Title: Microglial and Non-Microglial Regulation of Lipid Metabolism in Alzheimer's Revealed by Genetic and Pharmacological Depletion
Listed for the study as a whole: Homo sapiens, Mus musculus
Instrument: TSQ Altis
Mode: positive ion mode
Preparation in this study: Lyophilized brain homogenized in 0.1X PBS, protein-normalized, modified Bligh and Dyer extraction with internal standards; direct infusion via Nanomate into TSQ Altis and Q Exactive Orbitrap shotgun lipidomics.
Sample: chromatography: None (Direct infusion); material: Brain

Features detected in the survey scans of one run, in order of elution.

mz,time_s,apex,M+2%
933.5,358,3.6e5,-
745.6,358,3.5e5,-
673.4,359,5.5e5,-
672.4,359,4.6e5,-
849.3,359,4.1e5,-
732.7,359,4.0e5,-
635.4,360,3.8e5,-
612.1,360,3.7e5,-
630.1,360,3.5e5,-
642.8,360,4.2e5,-
888.9,360,3.9e5,-
956.3,360,3.7e5,-
860.6,361,4.1e5,-
902.5,361,3.6e5,-
675.3,362,6.9e5,-
830.4,362,6.5e5,-
662.0,363,5.1e5,-
663.4,363,5.0e5,-
872.7,363,3.6e5,-
636.7,364,5.5e5,-
746.9,364,4.5e5,-
613.1,364,3.9e5,-
832.5,364,9.4e5,-
737.1,364,6.1e5,-
617.6,364,6.0e5,-
606.2,364,4.6e5,-
751.5,364,4.0e5,-
674.6,364,3.9e5,-
650.2,364,3.6e5,-
702.4,365,5.1e5,-
996.8,365,4.1e5,-
995.7,365,3.6e5,-
777.3,367,3.8e5,-
810.3,368,5.4e5,-
667.3,368,4.1e5,-
884.6,369,6.0e5,-
670.8,369,3.7e5,-
669.1,370,3.9e5,-
937.5,371,4.7e5,-
661.2,371,4.5e5,-
606.9,371,4.3e5,-
687.4,371,3.8e5,-
699.3,372,6.9e5,-
747.4,372,4.7e5,-
622.2,372,3.6e5,-
834.6,372,7.0e5,-
758.3,372,5.6e5,-
611.3,372,5.5e5,-
981.3,372,3.5e5,-
688.7,373,4.2e5,-
636.2,374,4.0e5,-
902.8,374,4.0e5,-
974.3,374,3.6e5,-
604.6,375,3.5e5,-
749.1,376,6.7e5,-
963.6,376,4.1e5,-
633.2,376,3.8e5,-
629.2,376,4.5e5,-
651.0,376,3.9e5,-
753.3,377,6.6e5,-
913.6,377,4.6e5,-
670.4,377,4.4e5,-
609.8,377,3.5e5,-
745.3,378,4.1e5,-
881.8,378,4.1e5,-
615.2,379,3.9e5,-
635.0,379,3.7e5,-
850.8,379,3.5e5,-
750.1,379,3.5e5,-
776.2,380,5.6e5,-
756.0,380,5.2e5,-
957.9,380,4.9e5,-
945.0,380,3.6e5,-
627.1,380,3.6e5,-
700.2,381,5.6e5,-
832.3,381,3.9e5,-
849.8,382,5.2e5,-
657.6,382,3.7e5,-
878.5,382,3.7e5,-
914.0,382,3.6e5,-
669.0,384,4.0e5,-
605.2,384,3.7e5,-
745.6,384,4.5e5,-
942.5,385,4.4e5,-
897.4,385,4.1e5,-
649.5,386,4.0e5,-
641.7,386,3.8e5,-
707.5,387,5.8e5,-
921.8,387,4.9e5,-
629.0,387,4.5e5,-
674.2,388,5.0e5,-
778.8,388,4.2e5,-
939.3,388,4.2e5,-
608.8,388,3.9e5,-
664.2,388,3.6e5,-
627.0,388,3.5e5,-
606.1,389,3.9e5,-
727.0,389,3.9e5,-
944.7,390,4.1e5,-
666.5,390,4.1e5,-
